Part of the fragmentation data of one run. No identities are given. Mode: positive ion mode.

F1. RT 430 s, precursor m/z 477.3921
HIGH (above 20% of base peak): m/z 133.086 / 468.845 / 469.343 / 469.846 / 471.321 / 471.824
MID (5-20%): m/z 177.114 / 243.144 / 370.733 / 374.216 / 460.336 / 461.322 / 470.344 / 472.320

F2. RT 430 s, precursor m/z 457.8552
HIGH (above 20% of base peak): m/z 133.087 / 446.833 / 447.335 / 449.310 / 449.812 / 450.312 / 455.346 / 455.847
MID (5-20%): m/z 177.113 / 340.210 / 351.201 / 438.322 / 438.823 / 447.835

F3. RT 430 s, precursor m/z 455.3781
HIGH (above 20% of base peak): m/z 446.833 / 447.336 / 449.310 / 449.810
MID (5-20%): m/z 133.086 / 177.110 / 340.211 / 348.725 / 349.221 / 351.198 / 351.701 / 377.217 / 438.317 / 447.835

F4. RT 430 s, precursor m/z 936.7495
HIGH (above 20% of base peak): m/z 89.060 / 134.085 / 179.078 / 181.106 / 191.106 / 395.990 / 457.296 / 498.014 / 569.616 / 722.445 / 839.547 / 919.633 / 933.624 / 934.741

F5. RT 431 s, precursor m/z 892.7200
HIGH (above 20% of base peak): m/z 131.077 / 133.087 / 178.121 / 198.094 / 250.135 / 264.162 / 278.160 / 285.275 / 365.140 / 519.199 / 547.359 / 680.803 / 875.629 / 876.641

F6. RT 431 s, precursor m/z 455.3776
HIGH (above 20% of base peak): m/z 446.830 / 447.331 / 449.310 / 449.810
MID (5-20%): m/z 133.085 / 177.111 / 210.114 / 340.205 / 348.723 / 351.196 / 351.709 / 447.836 / 448.336 / 453.325

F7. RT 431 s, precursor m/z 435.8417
HIGH (above 20% of base peak): m/z 133.085 / 329.186 / 424.817 / 425.319 / 427.297 / 427.797 / 433.332
MID (5-20%): m/z 177.113 / 210.114 / 318.200 / 326.708 / 329.690 / 417.332 / 425.827

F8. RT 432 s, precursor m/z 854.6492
HIGH (above 20% of base peak): m/z 850.640 / 851.636 / 852.648
MID (5-20%): m/z 109.100 / 177.128 / 251.164 / 307.270 / 311.195 / 511.904 / 519.357 / 793.602 / 820.524 / 833.605 / 834.616

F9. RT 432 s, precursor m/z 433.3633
HIGH (above 20% of base peak): m/z 133.088 / 318.197 / 326.713 / 329.189 / 424.819 / 425.320 / 425.817 / 427.296 / 427.800
MID (5-20%): m/z 166.088 / 329.691 / 354.147 / 416.305 / 417.343

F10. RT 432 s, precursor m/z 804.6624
HIGH (above 20% of base peak): m/z 133.084 / 787.577 / 788.578
MID (5-20%): m/z 117.090 / 177.113 / 221.136 / 285.279 / 286.281 / 309.187 / 329.303 / 398.246 / 462.339 / 789.581 / 790.593

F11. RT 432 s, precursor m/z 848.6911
HIGH (above 20% of base peak): m/z 133.085 / 177.116 / 397.238 / 831.606 / 832.604 / 833.616
MID (5-20%): m/z 116.867 / 134.092 / 141.161 / 221.150 / 265.166 / 285.281 / 353.219 / 529.264

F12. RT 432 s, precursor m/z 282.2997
HIGH (above 20% of base peak): m/z 125.095 / 128.107 / 135.116 / 149.133 / 151.146 / 163.149 / 247.241 / 248.243 / 265.253 / 266.254
MID (5-20%): m/z 139.110 / 142.121 / 170.155 / 177.164

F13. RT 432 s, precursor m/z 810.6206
HIGH (above 20% of base peak): m/z 133.088 / 790.572 / 806.612 / 807.612 / 808.615
MID (5-20%): m/z 141.119 / 191.188 / 209.152 / 237.112 / 319.296 / 337.104 / 353.276 / 467.371 / 807.534

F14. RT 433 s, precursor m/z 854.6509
HIGH (above 20% of base peak): m/z 135.084 / 196.018 / 259.170 / 293.175 / 365.203 / 455.244 / 583.296 / 657.470 / 728.013 / 819.530 / 833.606 / 834.618 / 850.646 / 851.500

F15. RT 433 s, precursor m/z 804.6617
HIGH (above 20% of base peak): m/z 133.085 / 177.114 / 221.137 / 285.277 / 353.214 / 787.580 / 788.575 / 789.581
MID (5-20%): m/z 117.090 / 222.138 / 241.249 / 267.171 / 309.196 / 548.396

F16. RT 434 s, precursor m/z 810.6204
HIGH (above 20% of base peak): m/z 97.027 / 103.077 / 207.179 / 225.164 / 267.156 / 327.181 / 330.206 / 337.105 / 375.688 / 471.319 / 659.317 / 806.606 / 807.548 / 807.616

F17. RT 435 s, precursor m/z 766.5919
HIGH (above 20% of base peak): m/z 201.164 / 205.198 / 279.814 / 365.137 / 365.203 / 449.306 / 485.292 / 659.904 / 719.494 / 744.130 / 745.547 / 762.584 / 763.586 / 764.514

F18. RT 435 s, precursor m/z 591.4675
HIGH (above 20% of base peak): m/z 411.362 / 412.367
MID (5-20%): m/z 337.120 / 413.371 / 429.376 / 430.376
LOW (below 5%): m/z 109.104 / 161.095 / 246.807 / 293.159 / 366.134 / 415.261 / 589.382 / 589.426

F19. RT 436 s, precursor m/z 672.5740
HIGH (above 20% of base peak): m/z 329.305 / 655.498 / 656.504
MID (5-20%): m/z 133.086 / 177.113 / 221.138 / 241.250 / 265.164 / 285.278 / 286.277 / 309.187 / 397.244 / 459.278 / 657.504

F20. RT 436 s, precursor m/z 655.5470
HIGH (above 20% of base peak): m/z 133.086 / 177.111 / 197.225 / 221.139 / 241.252 / 265.158 / 269.242 / 283.174 / 285.280 / 329.304 / 337.105 / 338.112 / 416.264 / 459.286

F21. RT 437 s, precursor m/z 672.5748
HIGH (above 20% of base peak): m/z 655.499 / 656.504
MID (5-20%): m/z 133.085 / 177.112 / 221.139 / 265.166 / 285.279 / 329.304 / 353.218 / 459.281 / 657.503
LOW (below 5%): m/z 286.283 / 309.191 / 397.240

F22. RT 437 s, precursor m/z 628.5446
HIGH (above 20% of base peak): m/z 415.255 / 611.474 / 612.479
MID (5-20%): m/z 133.085 / 177.110 / 197.230 / 221.138 / 265.160 / 285.279 / 309.195 / 329.302 / 416.266 / 479.398 / 613.481

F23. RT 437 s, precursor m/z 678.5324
HIGH (above 20% of base peak): m/z 337.106 / 365.136 / 366.140
MID (5-20%): m/z 338.110 / 674.536 / 675.540
LOW (below 5%): m/z 110.103 / 283.259 / 307.264 / 337.208 / 365.232 / 367.141 / 657.496 / 658.518

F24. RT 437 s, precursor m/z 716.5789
HIGH (above 20% of base peak): m/z 117.088 / 211.095 / 253.739 / 337.102 / 351.269 / 427.834 / 446.729 / 491.395 / 508.379 / 601.238 / 603.570 / 657.496 / 699.522 / 701.550

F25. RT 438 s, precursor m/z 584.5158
HIGH (above 20% of base peak): m/z 133.086 / 567.446 / 568.450
MID (5-20%): m/z 177.112 / 221.141 / 241.249 / 265.164 / 285.280 / 286.284 / 329.304 / 371.229 / 569.450
LOW (below 5%): m/z 353.217 / 479.393

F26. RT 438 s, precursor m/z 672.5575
HIGH (above 20% of base peak): m/z 133.085 / 163.078 / 191.136 / 197.225 / 253.065 / 299.814 / 418.212 / 441.270 / 442.440 / 483.338 / 568.852 / 585.368 / 655.501 / 656.501

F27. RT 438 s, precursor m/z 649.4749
HIGH (above 20% of base peak): m/z 337.104
MID (5-20%): m/z 135.117 / 251.076 / 272.210 / 283.262 / 307.270 / 308.267 / 337.217 / 338.108 / 339.963 / 355.215 / 611.725
LOW (below 5%): m/z 106.039 / 450.269

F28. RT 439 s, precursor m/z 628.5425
HIGH (above 20% of base peak): m/z 133.086 / 285.277 / 611.470 / 612.477
MID (5-20%): m/z 161.118 / 177.111 / 178.108 / 217.123 / 221.139 / 283.259 / 329.305 / 373.325 / 415.254 / 613.477

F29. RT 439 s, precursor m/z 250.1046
HIGH (above 20% of base peak): m/z 232.076
MID (5-20%): m/z 105.035 / 169.061 / 176.062 / 177.070 / 203.072 / 204.079 / 233.079
LOW (below 5%): m/z 151.053 / 157.025 / 175.036 / 179.062 / 182.097 / 202.064

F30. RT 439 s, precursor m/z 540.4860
HIGH (above 20% of base peak): m/z 327.202 / 523.421 / 524.425
MID (5-20%): m/z 133.087 / 177.111 / 285.279 / 329.306 / 525.426
LOW (below 5%): m/z 197.226 / 221.137 / 241.250 / 283.173 / 309.191 / 330.311

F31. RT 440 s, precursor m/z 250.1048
HIGH (above 20% of base peak): m/z 176.064 / 203.075 / 232.075 / 233.079
MID (5-20%): m/z 105.035 / 157.028 / 177.067 / 178.077 / 179.064 / 180.063 / 201.058 / 202.068 / 204.077 / 205.082

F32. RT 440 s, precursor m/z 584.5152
HIGH (above 20% of base peak): m/z 567.449 / 568.452
MID (5-20%): m/z 133.087 / 177.110 / 221.139 / 239.151 / 285.279 / 286.285 / 309.196 / 329.302 / 337.212 / 371.224 / 569.458
LOW (below 5%): m/z 337.106

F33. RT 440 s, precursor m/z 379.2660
HIGH (above 20% of base peak): m/z 204.081 / 232.075 / 250.087 / 251.089
MID (5-20%): m/z 176.061 / 177.069 / 178.075 / 203.074 / 205.085 / 233.080
LOW (below 5%): m/z 105.034 / 164.069 / 268.101 / 337.166

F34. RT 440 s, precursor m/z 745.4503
HIGH (above 20% of base peak): m/z 384.195 / 385.197
MID (5-20%): m/z 106.076 / 251.085 / 341.207 / 385.305 / 386.200 / 589.232 / 594.737 / 692.546 / 695.401 / 743.425 / 743.508 / 745.455

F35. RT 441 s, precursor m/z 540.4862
HIGH (above 20% of base peak): m/z 523.420 / 524.422
MID (5-20%): m/z 133.086 / 177.113 / 221.138 / 285.278 / 327.205 / 329.305 / 525.426
LOW (below 5%): m/z 125.135 / 161.118 / 241.255 / 265.163 / 328.200

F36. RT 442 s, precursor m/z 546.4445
HIGH (above 20% of base peak): m/z 241.204 / 242.110 / 269.185 / 291.232 / 307.269 / 318.189 / 337.104 / 344.948 / 379.276 / 509.375 / 514.363 / 530.362 / 532.397 / 544.410

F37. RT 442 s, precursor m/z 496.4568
HIGH (above 20% of base peak): m/z 283.175 / 479.394 / 480.398
MID (5-20%): m/z 133.086 / 177.111 / 285.278 / 481.399
LOW (below 5%): m/z 125.131 / 197.223 / 221.140 / 241.251 / 284.178 / 329.304 / 391.342

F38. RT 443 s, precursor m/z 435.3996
HIGH (above 20% of base peak): m/z 133.087 / 177.111 / 239.150 / 240.153
MID (5-20%): m/z 145.100 / 168.114 / 187.108 / 203.175 / 221.139 / 247.166 / 285.281 / 329.308 / 365.727 / 433.196

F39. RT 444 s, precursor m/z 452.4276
HIGH (above 20% of base peak): m/z 239.149 / 435.367 / 436.371
MID (5-20%): m/z 133.086 / 177.111 / 240.150 / 285.277 / 329.303 / 437.367
LOW (below 5%): m/z 111.117 / 151.096 / 195.122 / 221.137 / 438.370

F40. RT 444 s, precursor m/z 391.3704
HIGH (above 20% of base peak): m/z 133.087 / 177.112 / 195.123 / 196.125
MID (5-20%): m/z 127.144 / 134.092 / 135.096 / 151.097 / 152.104 / 179.140 / 241.243 / 242.258 / 285.274 / 389.771

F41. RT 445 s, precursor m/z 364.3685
HIGH (above 20% of base peak): m/z 133.085 / 151.096 / 347.317 / 348.319
MID (5-20%): m/z 107.070 / 127.147 / 134.086 / 152.100 / 163.074 / 197.224 / 241.254 / 243.098 / 285.280 / 349.324

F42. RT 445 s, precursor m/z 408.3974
HIGH (above 20% of base peak): m/z 177.113 / 195.122 / 391.340 / 392.344
MID (5-20%): m/z 133.086 / 241.255 / 285.281 / 347.310
LOW (below 5%): m/z 127.151 / 152.058 / 175.102 / 177.168 / 287.293 / 331.323

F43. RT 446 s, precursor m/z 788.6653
HIGH (above 20% of base peak): m/z 116.122 / 117.090 / 122.073 / 165.099 / 166.089 / 173.153 / 174.155 / 231.197 / 232.199 / 235.135 / 245.185 / 347.279 / 771.586 / 772.589

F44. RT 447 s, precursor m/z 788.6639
HIGH (above 20% of base peak): m/z 118.093 / 173.156 / 231.194 / 289.234 / 347.271 / 356.182 / 405.329 / 443.926 / 454.651 / 456.000 / 585.455 / 710.423 / 771.596 / 772.578

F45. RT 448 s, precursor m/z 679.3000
HIGH (above 20% of base peak): m/z 337.106 / 365.136 / 366.141
MID (5-20%): m/z 338.107 / 367.141
LOW (below 5%): m/z 151.113 / 217.152 / 253.201 / 339.108 / 405.214 / 469.332 / 545.775 / 677.399 / 677.471

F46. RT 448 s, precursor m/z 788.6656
HIGH (above 20% of base peak): m/z 115.114 / 117.091 / 173.151 / 189.148 / 224.887 / 231.191 / 267.228 / 337.104 / 347.286 / 367.288 / 448.327 / 467.380 / 477.345 / 771.587

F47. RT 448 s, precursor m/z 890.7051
HIGH (above 20% of base peak): m/z 283.262 / 284.269
MID (5-20%): m/z 133.088 / 233.179 / 262.175 / 365.132 / 435.347 / 545.343 / 854.984 / 873.624 / 874.614 / 888.554 / 888.655 / 888.797

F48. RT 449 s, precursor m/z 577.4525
HIGH (above 20% of base peak): m/z 309.281 / 365.133
MID (5-20%): m/z 166.089 / 199.148 / 230.153 / 261.109 / 310.283 / 311.288 / 337.105 / 357.200 / 568.904 / 569.402 / 569.906 / 575.411

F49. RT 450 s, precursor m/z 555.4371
HIGH (above 20% of base peak): m/z 309.278 / 546.885 / 547.386 / 549.359
MID (5-20%): m/z 107.083 / 109.100 / 123.121 / 133.083 / 177.117 / 239.162 / 310.281 / 521.354 / 547.878 / 549.862

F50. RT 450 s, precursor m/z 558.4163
HIGH (above 20% of base peak): m/z 309.278 / 310.282 / 555.399 / 555.900 / 556.401
MID (5-20%): m/z 310.371 / 418.374 / 485.305 / 499.358 / 546.889 / 547.383 / 547.888 / 549.369 / 550.448

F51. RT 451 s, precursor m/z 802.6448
HIGH (above 20% of base peak): m/z 283.264 / 284.270 / 785.554
MID (5-20%): m/z 126.983 / 177.119 / 194.022 / 397.245 / 439.088 / 488.341 / 575.286 / 688.252 / 760.084 / 791.023 / 800.946

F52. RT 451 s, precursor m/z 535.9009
HIGH (above 20% of base peak): m/z 309.278 / 310.280 / 457.351 / 524.871 / 533.383 / 533.886 / 534.390
MID (5-20%): m/z 133.085 / 311.284 / 525.372 / 525.875 / 527.350 / 527.854 / 528.360

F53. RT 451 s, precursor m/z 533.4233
HIGH (above 20% of base peak): m/z 309.278 / 310.280 / 452.393 / 524.868
MID (5-20%): m/z 133.086 / 435.371 / 436.363 / 453.387 / 457.352 / 525.375 / 525.874 / 526.879 / 527.342 / 531.365

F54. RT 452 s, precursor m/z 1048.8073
HIGH (above 20% of base peak): m/z 309.281 / 310.284
MID (5-20%): m/z 119.089 / 130.073 / 199.109 / 207.124 / 270.141 / 299.075 / 304.282 / 369.257 / 559.289 / 655.366 / 876.446 / 1031.705

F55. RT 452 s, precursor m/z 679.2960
HIGH (above 20% of base peak): m/z 337.104 / 365.136 / 366.138
MID (5-20%): m/z 337.033 / 338.109 / 637.305 / 638.309
LOW (below 5%): m/z 95.086 / 123.119 / 173.126 / 239.051 / 339.106 / 367.134 / 457.351

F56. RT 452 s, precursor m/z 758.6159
HIGH (above 20% of base peak): m/z 283.263
MID (5-20%): m/z 277.219 / 284.264 / 285.275 / 426.124 / 507.259 / 741.537 / 742.533 / 747.013 / 747.522 / 755.526 / 756.032 / 756.524 / 757.026

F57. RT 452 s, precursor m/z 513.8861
HIGH (above 20% of base peak): m/z 309.279 / 310.281 / 502.858 / 503.360 / 505.333 / 505.841 / 511.366 / 511.874
MID (5-20%): m/z 133.083 / 221.134 / 435.367 / 503.858 / 511.431 / 512.374

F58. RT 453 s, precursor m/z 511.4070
HIGH (above 20% of base peak): m/z 309.277 / 310.282 / 502.860 / 505.339 / 505.837
MID (5-20%): m/z 133.087 / 265.242 / 397.270 / 435.374 / 494.405 / 503.358 / 503.859 / 506.337 / 509.333

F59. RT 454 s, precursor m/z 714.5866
HIGH (above 20% of base peak): m/z 283.263
MID (5-20%): m/z 133.086 / 177.111 / 221.141 / 284.267 / 365.134 / 697.504 / 703.501 / 703.984 / 705.963 / 711.502 / 712.008 / 712.501 / 713.005

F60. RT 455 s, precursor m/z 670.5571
HIGH (above 20% of base peak): m/z 283.264 / 284.267 / 653.480
MID (5-20%): m/z 133.085 / 177.111 / 199.126 / 259.171 / 343.163 / 654.485 / 655.497 / 667.474
LOW (below 5%): m/z 197.141 / 326.211 / 428.364

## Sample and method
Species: Homo sapiens
Instrument: maXis
Material: skin swab
Project: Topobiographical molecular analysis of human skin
